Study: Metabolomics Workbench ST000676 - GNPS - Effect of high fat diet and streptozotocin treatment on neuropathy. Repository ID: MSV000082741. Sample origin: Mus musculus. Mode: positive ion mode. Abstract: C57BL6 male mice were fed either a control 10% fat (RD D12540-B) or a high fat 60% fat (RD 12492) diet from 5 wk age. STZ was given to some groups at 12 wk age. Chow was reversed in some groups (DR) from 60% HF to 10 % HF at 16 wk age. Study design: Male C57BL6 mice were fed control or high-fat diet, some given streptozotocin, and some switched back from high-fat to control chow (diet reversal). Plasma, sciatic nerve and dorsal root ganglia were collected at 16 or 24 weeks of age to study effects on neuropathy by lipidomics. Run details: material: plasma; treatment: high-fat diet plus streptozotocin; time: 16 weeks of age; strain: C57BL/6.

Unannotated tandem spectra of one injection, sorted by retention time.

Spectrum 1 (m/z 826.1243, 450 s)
<peaks>
* 184.0731 = 999
* 814.6353 = 649
* 826.1262 = 617
* 815.6343 = 509
* 766.5507 = 194
* 767.5485 = 166
* 643.5638 = 148
* 642.5767 = 132
* 815.6674 = 123
* 816.6642 = 119
* 185.0759 = 117
* 685.6045 = 87
* 653.5477 = 85
* 369.3505 = 84
* 783.5233 = 70
* 778.5605 = 70
* 770.5010 = 69
* 767.5840 = 57
</peaks>

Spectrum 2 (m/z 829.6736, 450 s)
<peaks>
* 829.6764 = 999
* 184.0723 = 129
* 821.6487 = 55
* 822.6578 = 45
* 762.5788 = 19
* 646.4833 = 15
* 770.4780 = 15
* 763.5837 = 14
* 796.6519 = 13
* 795.6429 = 10
* 778.5432 = 8
* 770.5672 = 7
* 639.5906 = 7
* 777.5610 = 6
* 827.0359 = 6
</peaks>

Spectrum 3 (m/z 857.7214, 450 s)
<peaks>
* 799.6658 = 999
* 857.7156 = 232
* 184.0726 = 135
* 797.6639 = 25
* 674.5132 = 24
* 797.6400 = 23
* 798.5076 = 21
</peaks>

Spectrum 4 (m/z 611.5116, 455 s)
<peaks>
* 576.5145 = 999
* 356.0717 = 680
* 355.0696 = 490
* 340.2942 = 350
* 311.2575 = 337
* 312.2596 = 337
* 339.2906 = 287
* 221.0822 = 165
* 578.1335 = 158
* 266.9976 = 153
* 282.0472 = 125
* 416.0397 = 122
* 281.0500 = 119
* 59.0645 = 106
* 267.9951 = 102
* 400.9938 = 95
* 222.0850 = 94
* 338.2730 = 91
</peaks>

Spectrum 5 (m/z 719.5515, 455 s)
<peaks>
* 617.1784 = 999
* 184.0734 = 522
* 616.1730 = 199
* 578.5565 = 143
* 369.3509 = 134
* 185.0754 = 102
* 618.1865 = 62
* 660.1497 = 44
* 351.2158 = 36
* 616.1469 = 35
* 558.1849 = 28
* 370.3460 = 27
* 441.2843 = 25
</peaks>

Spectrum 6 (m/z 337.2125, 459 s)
<peaks>
* 59.0622 = 999
* 337.2086 = 673
* 279.0920 = 57
</peaks>

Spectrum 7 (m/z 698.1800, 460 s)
<peaks>
* 638.1550 = 999
* 698.1788 = 699
* 656.1545 = 165
* 594.1666 = 149
* 685.4578 = 113
* 521.1374 = 110
* 616.4938 = 88
* 681.4606 = 56
* 594.1982 = 49
* 521.1608 = 32
* 369.3539 = 27
* 535.1490 = 21
</peaks>

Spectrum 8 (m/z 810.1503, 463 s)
<peaks>
* 751.5773 = 999
* 750.5761 = 618
* 627.5839 = 457
* 626.5833 = 432
* 810.1523 = 79
* 184.0730 = 76
* 808.0612 = 21
</peaks>

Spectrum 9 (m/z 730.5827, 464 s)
<peaks>
* 730.5728 = 999
* 339.2887 = 318
* 392.2919 = 180
* 589.5551 = 122
* 462.2952 = 25
* 307.2955 = 17
* 712.5721 = 13
* 367.3197 = 9
* 294.3163 = 7
</peaks>

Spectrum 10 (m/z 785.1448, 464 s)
<peaks>
* 644.5970 = 999
* 643.5939 = 630
* 184.0736 = 512
* 642.5856 = 253
* 185.0779 = 114
* 622.6115 = 76
* 602.5219 = 74
* 605.6227 = 67
* 641.5687 = 64
* 623.6252 = 53
* 782.5573 = 51
* 123.0910 = 35
* 783.1047 = 34
</peaks>

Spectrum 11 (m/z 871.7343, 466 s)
<peaks>
* 813.6830 = 999
* 871.7358 = 228
* 184.0726 = 120
</peaks>

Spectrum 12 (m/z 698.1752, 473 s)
<peaks>
* 638.1581 = 999
* 698.1796 = 595
* 594.1693 = 148
* 521.1304 = 91
* 656.1585 = 73
* 656.1791 = 65
* 369.3504 = 23
</peaks>
